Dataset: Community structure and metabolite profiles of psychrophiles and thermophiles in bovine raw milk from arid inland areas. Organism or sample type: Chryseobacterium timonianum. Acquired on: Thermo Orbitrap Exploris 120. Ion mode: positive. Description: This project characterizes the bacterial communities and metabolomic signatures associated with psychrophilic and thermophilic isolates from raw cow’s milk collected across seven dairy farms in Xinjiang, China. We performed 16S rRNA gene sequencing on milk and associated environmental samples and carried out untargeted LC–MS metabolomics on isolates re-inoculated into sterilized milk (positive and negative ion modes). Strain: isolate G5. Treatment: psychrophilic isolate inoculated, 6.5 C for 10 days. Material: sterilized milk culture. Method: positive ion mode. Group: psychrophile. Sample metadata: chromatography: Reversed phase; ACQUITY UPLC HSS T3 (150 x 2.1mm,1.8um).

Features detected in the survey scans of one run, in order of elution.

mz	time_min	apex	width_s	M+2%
124.0871	1.45	1.4e5	63	-
112.0185	1.46	2.0e5	2	-
300.7010	1.46	4.0e4	9	-
198.0799	1.46	3.8e4	5	-
258.1705	1.47	3.0e5	4	-
118.5278	1.47	9.2e4	75	-
441.3332	1.48	5.7e4	5	-
199.9883	1.49	3.1e5	191	-
316.2125	1.49	6.3e4	10	-
272.1511	1.50	3.6e4	12	-
112.0184	1.53	2.1e5	1	-
102.0130	1.55	3.8e4	1	-
125.9865	1.56	1.5e5	36	-
261.1313	1.59	3.8e4	6	-
102.0131	1.60	5.0e4	2	-
239.1493	1.60	1.6e5	6	-
114.9660	1.61	5.2e4	35	-
102.0131	1.64	4.4e4	7	-
115.9643	1.71	1.5e5	9	-
112.0181	1.73	1.8e5	2	-
302.1967	1.73	4.3e4	7	-
102.0131	1.82	4.2e4	5	-
199.1570	1.83	3.6e4	8	-
112.0181	1.84	1.7e5	18	-
102.0131	1.86	4.2e4	6	-
115.9643	1.89	1.3e5	6	-
293.1915	1.90	5.8e4	14	-
209.1388	1.91	3.1e5	8	-
254.1968	1.91	3.8e4	8	-
115.9643	1.92	1.3e5	2	-
133.0862	1.92	4.4e4	6	-
231.1207	1.93	2.9e5	8	-
120.0238	1.94	1.2e5	44	-
346.2231	1.94	4.9e4	8	-
115.9643	1.94	1.4e5	7	-
265.6982	1.98	8.8e4	11	-
102.0131	1.99	4.7e4	7	-
265.1965	2.00	2.7e5	13	-
115.9642	2.05	1.2e5	1	-
126.9722	2.08	1.4e5	73	-
102.0131	2.08	5.1e4	4	-
114.9672	2.08	4.8e4	13	-
125.9864	2.09	1.6e5	11	-
162.9984	2.09	2.8e5	147	-
157.0424	2.09	7.4e4	5	-
223.1165	2.09	3.6e4	6	-
267.9023	2.09	3.6e4	93	-
279.1940	2.10	3.7e4	5	-
141.0104	2.10	3.4e4	5	-
202.0323	2.11	4.4e4	5	-
202.0348	2.11	3.8e4	2	-
190.9934	2.11	1.9e5	157	-
201.0454	2.11	8.6e4	5	-
126.0551	2.11	6.3e4	92	-
102.0131	2.11	4.0e4	1	-
100.5104	2.12	2.8e5	1	-
167.9774	2.12	1.6e5	146	-
299.9725	2.12	3.9e4	5	-
112.0181	2.13	1.7e5	3	-
159.0065	2.13	3.6e4	72	-
436.3429	2.13	3.6e4	11	-
139.9824	2.14	3.6e5	132	-
115.9642	2.14	1.3e5	2	-
149.9882	2.14	3.4e4	5	-
139.9635	2.14	7.2e4	88	-
102.0131	2.15	4.7e4	4	-
138.9861	2.15	4.5e4	102	-
115.9643	2.16	1.3e5	5	-
118.0302	2.18	5.7e4	5	-
175.9768	2.19	4.5e4	6	-
102.0131	2.23	4.4e4	25	-
324.2175	2.24	4.5e4	123	-
115.9643	2.24	1.2e5	2	-
114.9672	2.24	3.9e4	8	-
115.9643	2.27	1.2e5	3	-
125.9864	2.30	1.4e5	44	-
316.2125	2.32	2.8e5	10	-
283.1757	2.33	5.5e4	9	-
111.0204	2.34	3.4e5	20	-
115.9643	2.35	1.2e5	4	-
120.0237	2.36	1.2e5	46	-
114.9671	2.39	3.9e4	9	-
115.9643	2.43	1.1e5	5	-
115.9642	2.45	1.1e5	1	-
209.1387	2.47	4.2e4	6	-
115.9642	2.47	1.1e5	7	-
390.2494	2.52	3.9e4	11	-
111.0204	2.56	3.1e5	4	-
114.0915	2.59	1.7e5	2	-
102.0131	2.64	4.0e4	7	-
115.9643	2.65	1.1e5	5	-
115.9643	2.67	1.0e5	3	-
227.1759	2.67	4.4e4	5	-
136.0734	2.68	3.9e4	5	-
130.0081	2.70	1.4e5	81	-
115.0951	2.71	3.0e5	2	-
115.9642	2.73	1.0e5	2	-
344.2073	2.73	4.2e4	13	-
112.0181	2.74	1.4e5	33	-
124.0871	2.74	1.0e5	24	-
115.9643	2.78	9.7e4	3	-
114.0664	2.78	9.2e4	12	-
115.9643	2.81	1.0e5	2	-
124.0871	2.85	9.6e4	10	-
115.9643	2.86	1.1e5	4	-
102.0131	2.91	3.5e4	45	-
115.9643	2.92	1.0e5	6	-
114.9673	2.92	4.2e4	31	-
114.0664	2.93	9.6e4	7	-
253.1649	2.94	5.1e4	12	-
264.1886	2.98	8.4e4	13	-
115.9642	3.01	8.5e4	1	-
115.9642	3.04	8.6e4	2	-
124.0871	3.08	1.2e5	12	-
102.0915	3.11	5.2e4	10	-
115.9642	3.14	8.7e4	1	-
585.3757	3.14	5.3e4	14	-
120.0237	3.14	8.4e4	17	-
293.1915	3.15	2.0e5	13	-
124.0871	3.15	1.3e5	2	-
125.9864	3.15	1.1e5	24	-
169.0498	3.17	9.2e4	7	-
115.9643	3.17	1.0e5	3	-
115.9642	3.20	8.8e4	2	-
130.1592	3.21	3.2e5	8	-
300.7010	3.24	3.8e4	16	-
124.0871	3.24	1.4e5	6	-
115.9643	3.25	8.6e4	3	-
208.1336	3.26	7.2e4	36	-
124.0871	3.27	1.6e5	2	-
202.1805	3.31	1.5e5	6	-
115.9642	3.31	8.4e4	2	-
163.0392	3.31	7.5e4	6	-
111.0204	3.31	3.3e5	21	-
300.1994	3.31	9.2e4	19	-
124.0871	3.34	1.8e5	3	-
115.9642	3.35	9.9e4	4	-
768.5377	3.35	1.8e5	5	-
310.3740	3.35	4.0e4	10	-
804.5144	3.35	3.6e4	4	-
310.5747	3.35	3.5e4	11	-
112.0181	3.36	1.5e5	11	-
344.2284	3.36	1.5e5	3	-
192.1386	3.36	9.1e4	15	-
327.2021	3.36	5.4e4	3	-
114.9673	3.36	3.5e4	62	-
302.1967	3.36	7.0e4	4	-
271.1782	3.37	1.4e5	5	-
126.9722	3.37	1.1e5	70	-
252.1599	3.37	7.4e4	29	-
102.0916	3.37	4.4e4	6	-
124.0871	3.38	2.1e5	4	-
280.8579	3.38	5.6e4	3	-
126.0552	3.38	6.6e4	131	-
202.1078	3.38	3.5e4	3	-
315.2046	3.38	3.2e5	4	-
113.0963	3.38	1.1e5	3	-
193.1385	3.38	5.4e4	4	-
724.5113	3.39	3.5e4	3	-
629.4016	3.39	6.9e4	4	-
287.2098	3.40	5.0e4	6	-
246.8474	3.40	3.7e4	3	-
376.1246	3.41	3.7e4	29	-
245.1364	3.42	3.3e5	5	-
227.5000	3.42	1.8e5	3	-
340.7464	3.42	6.6e4	3	-
223.1544	3.43	2.6e5	5	-
350.7231	3.43	5.5e4	4	-
198.9925	3.43	3.9e4	5	-
115.9642	3.44	8.5e4	3	-
246.1399	3.44	3.8e4	5	-
407.7890	3.44	1.5e5	4	-
394.1350	3.44	8.1e4	25	-
812.5640	3.44	3.4e4	4	-
408.2907	3.45	3.7e4	4	-
293.1914	3.45	9.5e4	4	-
280.8580	3.46	2.0e5	3	-
420.7833	3.46	9.4e4	3	-
358.2080	3.46	3.6e4	4	-
115.9642	3.46	7.5e4	1	-
252.1668	3.47	4.2e4	3	-
120.0238	3.48	6.9e4	32	-
266.1826	3.48	3.6e4	3	-
223.4879	3.48	1.0e5	5	-
250.8474	3.49	8.6e4	3	-
376.2693	3.49	3.9e4	4	-
278.1861	3.49	1.0e5	6	-
868.5544	3.49	6.8e4	4	20
261.5228	3.49	4.9e4	3	-
375.7676	3.50	8.8e4	3	-
124.0871	3.51	2.7e5	6	-
413.2681	3.51	8.0e4	4	-
161.0600	3.51	5.6e4	3	-
405.7781	3.51	2.6e5	3	-
428.7990	3.51	8.5e4	4	-
275.5142	3.52	3.3e5	3	-
171.0994	3.52	2.4e5	4	-
912.5811	3.52	4.1e4	4	-
328.5442	3.52	4.1e4	4	-
208.8124	3.52	3.9e4	3	-
286.2018	3.52	1.5e5	5	-
412.7677	3.52	1.2e5	3	-
337.2179	3.53	1.2e5	2	-
256.1790	3.53	9.9e4	3	-
457.7970	3.53	6.5e4	10	-
149.9776	3.53	5.6e4	4	-
149.1174	3.53	4.8e4	4	-
124.0871	3.54	3.0e5	2	-
241.6715	3.54	1.0e5	6	-
321.8931	3.54	7.5e4	5	-
372.1871	3.54	1.5e5	3	-
253.4304	3.54	6.9e4	8	-
315.2045	3.55	2.4e5	3	-
115.9642	3.55	7.4e4	1	-
377.1430	3.55	3.4e4	3	-
241.9223	3.55	7.7e4	4	-
635.3677	3.55	4.7e4	2	38
272.1862	3.56	3.0e5	3	-
322.2273	3.56	4.2e4	3	-
505.3522	3.56	7.5e4	7	-
337.5716	3.57	5.8e4	8	-
285.5298	3.57	5.2e4	3	-
427.7913	3.57	3.5e4	3	-
504.3490	3.58	3.4e5	9	-
305.8679	3.58	3.5e4	7	-
264.4369	3.58	1.8e5	10	-
479.3088	3.58	6.5e4	4	-
236.1285	3.58	3.5e4	21	-
125.9864	3.59	1.3e5	57	-
544.3507	3.59	7.2e4	9	-
310.5748	3.59	3.5e4	10	-
102.0132	3.59	3.9e4	20	-
344.2284	3.59	7.5e4	8	-
393.7558	3.59	3.6e4	2	-
375.2508	3.59	3.5e4	3	-
882.5698	3.60	3.6e5	5	-
271.1966	3.60	9.4e4	2	-
352.2469	3.60	1.3e5	8	-
436.1457	3.60	9.9e4	10	-
277.6820	3.60	7.4e4	7	-
249.9577	3.60	3.4e4	5	-
478.8070	3.61	8.7e4	9	-
222.1493	3.61	5.4e4	16	-
369.9070	3.61	7.1e4	3	-
277.9329	3.61	5.9e4	3	-
643.4171	3.61	4.0e4	3	-
124.0871	3.62	3.7e5	5	-
388.2547	3.62	2.8e5	3	-
322.2125	3.62	1.3e5	4	-
371.2282	3.62	6.8e4	3	-
320.2092	3.62	4.1e4	7	-
393.2104	3.62	3.5e4	3	-
275.1928	3.62	1.4e5	7	-
264.6877	3.62	6.5e4	6	-
400.1245	3.62	4.4e4	6	-
290.8584	3.63	4.6e4	3	-
366.9225	3.63	3.5e4	10	-
290.1897	3.63	2.7e5	3	-
384.5827	3.63	1.4e5	8	-
447.7886	3.63	1.3e5	4	-
223.4879	3.63	1.1e5	7	-
412.7857	3.63	4.8e4	4	-
365.5819	3.63	3.5e4	10	-
274.9421	3.64	3.2e5	10	-
883.5731	3.64	2.2e5	5	-
298.8615	3.64	2.0e5	3	-
544.8522	3.64	5.4e4	7	-
894.5694	3.64	4.3e4	3	-
365.9192	3.65	3.3e5	10	-
635.3678	3.65	1.0e5	3	49
114.0663	3.65	1.0e5	106	-
285.9489	3.65	4.8e4	3	-
275.8609	3.65	4.2e4	3	-
385.5863	3.65	3.6e4	3	-
562.3711	3.65	3.5e4	12	-
288.6888	3.65	2.4e5	8	-
310.3741	3.65	8.4e4	3	-
448.2905	3.65	6.2e4	4	-
352.5812	3.65	3.8e4	10	-
548.3751	3.66	3.1e5	11	-
319.5404	3.66	1.8e5	7	-
288.9396	3.66	1.7e5	7	-
598.8851	3.66	1.0e5	9	-
115.9643	3.66	8.5e4	40	-
838.5439	3.66	6.0e4	2	-
208.8124	3.66	5.5e4	3	-
193.1388	3.66	5.3e4	3	-
102.0915	3.66	4.2e4	7	-
293.1914	3.66	1.1e5	3	-
274.4383	3.66	6.6e4	3	-
275.4436	3.66	4.4e4	7	-
547.3677	3.66	4.0e4	6	-
302.1967	3.67	4.4e4	8	-
112.0181	3.67	2.0e5	23	-
274.1875	3.67	8.2e4	7	-
402.2341	3.67	5.8e4	2	-
281.9399	3.67	4.1e4	5	-
149.9564	3.67	3.5e4	3	-
299.9462	3.68	2.2e5	7	-
399.2581	3.68	1.5e5	7	-
159.9651	3.68	6.0e4	8	-
926.5963	3.68	5.1e4	4	-
274.0928	3.68	4.5e4	39	-
385.2513	3.68	4.0e4	5	-
124.0871	3.68	3.5e5	4	-
555.3648	3.68	1.1e5	2	-
576.3701	3.68	1.1e5	7	-
193.1437	3.68	9.0e4	6	-
366.5882	3.68	8.9e4	9	-
338.2040	3.68	6.8e4	2	-
365.2473	3.68	5.9e4	5	-
299.6953	3.69	2.3e5	9	-
598.3835	3.69	1.4e5	9	-
337.2179	3.69	1.1e5	2	-
169.0764	3.69	5.1e4	3	-
360.2389	3.69	2.8e5	3	-
561.3649	3.69	8.1e4	8	-
245.1364	3.69	7.2e4	6	-
350.2077	3.69	5.7e4	3	-
285.1937	3.69	3.7e4	3	-
310.9527	3.69	5.0e4	9	-
318.8689	3.69	4.9e4	4	-
413.9335	3.69	3.6e4	12	-
281.6879	3.70	1.4e5	7	-
177.0550	3.70	4.5e4	2	-
299.2097	3.70	3.8e4	3	-
328.2004	3.70	2.7e5	3	-
223.1544	3.70	1.4e5	6	-
561.8664	3.70	5.3e4	6	-
620.3966	3.70	3.5e4	7	-
374.9135	3.71	2.0e5	7	-
248.2225	3.71	1.3e5	2	-
267.1807	3.71	2.1e5	4	-
491.7968	3.71	1.2e5	3	-
446.2394	3.71	1.1e5	2	-
186.1492	3.71	5.8e4	3	-
421.1687	3.71	4.0e4	2	-
416.2135	3.72	2.8e5	3	-
643.4175	3.72	1.1e5	3	-
289.1628	3.72	1.0e5	4	-
584.8826	3.72	5.6e4	9	-
399.1868	3.72	4.3e4	3	-
284.2072	3.72	3.7e4	3	-
281.4369	3.72	2.9e5	7	-
365.2127	3.72	6.0e4	4	-
310.7018	3.72	5.8e4	9	-
689.1106	3.72	4.2e4	3	-
375.2482	3.73	1.0e5	6	-
689.3112	3.73	4.2e4	2	-
374.5791	3.73	2.7e5	8	-
324.2121	3.73	4.8e4	3	-
432.2812	3.74	3.0e5	3	-
358.2228	3.74	4.8e4	3	-
485.8145	3.74	3.6e4	5	-
292.9452	3.74	1.0e5	7	-
415.2546	3.75	5.4e4	4	-
437.2367	3.75	3.7e4	3	-
414.2686	3.75	3.4e4	6	-
124.0871	3.75	3.7e5	2	-
389.5890	3.75	3.7e5	10	-
603.3417	3.76	2.3e5	2	31
130.1592	3.76	1.9e5	13	-
303.4501	3.76	1.2e5	9	-
238.6625	3.76	4.9e4	9	-
350.2074	3.77	3.7e5	3	-
303.1993	3.77	1.6e5	10	-
159.9651	3.77	5.7e4	16	-
356.2074	3.77	1.3e5	2	-
699.4069	3.77	8.7e4	3	-
284.4369	3.77	4.5e4	4	-
711.4068	3.78	8.6e4	3	-
497.7969	3.78	6.4e4	3	-
345.2403	3.78	3.8e4	11	-
372.2206	3.78	2.5e5	3	-
332.2002	3.78	1.5e5	2	-
403.9299	3.78	1.2e5	7	-
136.0759	3.78	5.6e4	3	-
446.2602	3.78	5.6e4	3	-
378.5791	3.78	4.8e4	10	-
291.1939	3.79	7.3e4	3	-
743.4331	3.79	8.3e4	3	-
605.3911	3.79	7.9e4	13	-
317.1968	3.80	8.3e4	5	-
417.2322	3.80	7.4e4	4	-
303.7010	3.80	6.0e4	9	-
285.6979	3.80	5.4e4	3	-
129.1025	3.80	3.6e4	12	-
154.0421	3.80	1.5e5	2	31
317.4472	3.80	7.8e4	2	-
513.8098	3.81	2.2e5	5	-
422.5934	3.81	4.6e4	4	-
346.8759	3.81	4.6e4	3	-
307.2071	3.81	4.2e4	3	-
416.2288	3.81	3.4e5	4	-
271.0606	3.81	5.1e4	4	-
343.5444	3.82	8.4e4	5	-
404.2643	3.82	7.3e4	8	-
655.3989	3.82	6.7e4	9	-
388.2704	3.82	3.8e4	1	-
476.3074	3.82	2.9e5	3	-
